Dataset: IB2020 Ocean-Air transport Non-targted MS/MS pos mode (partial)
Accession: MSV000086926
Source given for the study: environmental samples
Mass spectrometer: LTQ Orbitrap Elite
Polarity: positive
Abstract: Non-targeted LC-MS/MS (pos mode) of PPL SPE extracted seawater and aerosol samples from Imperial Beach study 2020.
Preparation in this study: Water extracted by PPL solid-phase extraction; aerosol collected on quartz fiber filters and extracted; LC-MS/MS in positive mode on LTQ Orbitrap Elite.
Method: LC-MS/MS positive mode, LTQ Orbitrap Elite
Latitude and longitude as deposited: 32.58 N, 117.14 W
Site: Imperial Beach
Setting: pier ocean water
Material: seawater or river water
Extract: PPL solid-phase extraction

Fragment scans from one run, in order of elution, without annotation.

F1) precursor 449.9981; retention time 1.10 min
#Product m/z;Int.
265.040;100
221.050;51
449.997;21
59.061;19
264.031;7
432.136;7
220.043;5
188.072;4
171.077;3
192.048;3
432.094;2
194.026;2

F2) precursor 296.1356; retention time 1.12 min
#Product m/z;Int.
296.138;100
278.098;9
278.064;4
278.140;3
279.097;3
250.071;3
250.109;2
251.102;2
236.092;2
234.112;2
232.096;2
260.090;2
193.069;1
160.134;1
202.884;1
278.174;1
207.114;1
179.816;1

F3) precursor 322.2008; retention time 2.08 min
#Product m/z;Int.
322.199;100
304.121;2
304.084;1
276.083;1
305.113;1
276.122;1

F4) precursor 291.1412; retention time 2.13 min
#Product m/z;Int.
291.137;100
273.122;6
273.089;4
247.143;2
245.131;1
263.105;1
229.135;1
245.092;1
274.106;1
247.107;1
246.112;1
263.138;1
246.075;1
249.087;1
217.085;1
259.106;1
231.101;1
274.071;1

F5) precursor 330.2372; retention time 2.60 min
#Product m/z;Int.
285.180;100
89.059;71
133.085;61
135.090;42
161.064;34
134.088;32
312.100;31
312.138;18
91.063;18
302.102;18
90.062;16
177.111;16
284.177;15
294.168;15
294.134;15
266.138;13
210.111;12
266.099;12

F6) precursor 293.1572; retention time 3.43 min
#Product m/z;Int.
293.157;100
171.120;87
275.146;6
172.124;5
105.033;4
153.110;2

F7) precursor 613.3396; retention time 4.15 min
#Product m/z;Int.
613.339;100

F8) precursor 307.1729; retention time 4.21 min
#Product m/z;Int.
185.136;100
307.172;71
186.139;8

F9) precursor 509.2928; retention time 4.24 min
#Product m/z;Int.
509.307;100
509.198;14
509.162;7
509.122;3

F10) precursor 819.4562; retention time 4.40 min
#Product m/z;Int.
819.452;100

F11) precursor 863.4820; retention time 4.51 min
#Product m/z;Int.
863.478;100
863.619;4
863.686;4

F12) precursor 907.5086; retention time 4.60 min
#Product m/z;Int.
907.505;100
907.657;4
907.727;3

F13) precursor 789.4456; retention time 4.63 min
#Product m/z;Int.
789.443;100
789.624;3
789.567;3

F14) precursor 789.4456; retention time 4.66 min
#Product m/z;Int.
789.442;100
789.565;4
789.623;3

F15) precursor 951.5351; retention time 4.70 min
#Product m/z;Int.
951.531;100
951.694;5
951.771;4

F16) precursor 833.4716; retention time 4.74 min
#Product m/z;Int.
833.469;100
833.666;3
833.603;3

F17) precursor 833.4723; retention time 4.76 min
#Product m/z;Int.
833.469;100
481.257;1

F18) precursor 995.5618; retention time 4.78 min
#Product m/z;Int.
995.557;100
206.485;1

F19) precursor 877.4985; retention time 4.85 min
#Product m/z;Int.
877.495;100
877.639;4
877.707;4

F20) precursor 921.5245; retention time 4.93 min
#Product m/z;Int.
921.520;100

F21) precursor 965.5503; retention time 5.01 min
#Product m/z;Int.
965.547;100
965.793;4
965.716;4

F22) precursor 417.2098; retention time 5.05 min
#Product m/z;Int.
417.204;100
399.141;3
399.181;3
371.150;2
357.172;2
353.172;2
339.156;2
371.187;2
89.059;2
311.126;2
325.142;2
357.134;2
353.136;1
329.137;1
385.132;1
297.148;1
381.167;1
133.085;1

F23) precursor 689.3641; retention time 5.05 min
#Product m/z;Int.
689.363;100
190.122;29
248.127;23
615.361;20
220.132;10
616.364;7
249.130;3
307.164;3
191.125;2
437.236;1
133.086;1
184.072;1
349.181;1
533.280;1
89.059;1
393.210;1
639.423;1
221.136;1

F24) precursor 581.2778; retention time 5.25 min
#Product m/z;Int.
581.269;100
89.059;1
115.039;1

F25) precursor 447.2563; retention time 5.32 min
#Product m/z;Int.
447.253;100
415.140;2
429.190;2
429.152;1
403.171;1
341.171;1
401.160;1
243.101;1
373.129;1
385.160;1
323.164;1
171.118;1
371.143;1
370.275;1
365.172;1
351.155;1
257.155;1
341.136;1

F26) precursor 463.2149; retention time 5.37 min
#Product m/z;Int.
463.288;100
463.206;26
463.156;4

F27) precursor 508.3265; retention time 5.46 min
#Product m/z;Int.
508.333;100
490.315;80
434.325;16
110.096;10
472.305;10
490.202;2
387.191;2
462.318;2
312.118;2

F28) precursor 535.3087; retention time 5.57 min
#Product m/z;Int.
535.311;100
517.179;4
499.199;2
485.178;2
473.212;2
133.086;2
209.116;2
177.091;2
247.132;2
153.054;2
191.070;2
385.164;2
347.163;2
89.059;2
163.074;2
175.075;1
195.100;1
179.105;1

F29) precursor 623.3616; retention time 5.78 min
#Product m/z;Int.
623.369;100
89.060;15
133.086;11
349.181;10
192.066;10
161.888;8
458.244;7
149.958;7
179.071;7
374.046;6
571.154;6
457.279;6
235.096;6
515.895;6
163.112;6
197.987;6
153.091;6
563.175;5

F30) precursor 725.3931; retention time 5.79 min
#Product m/z;Int.
725.391;100
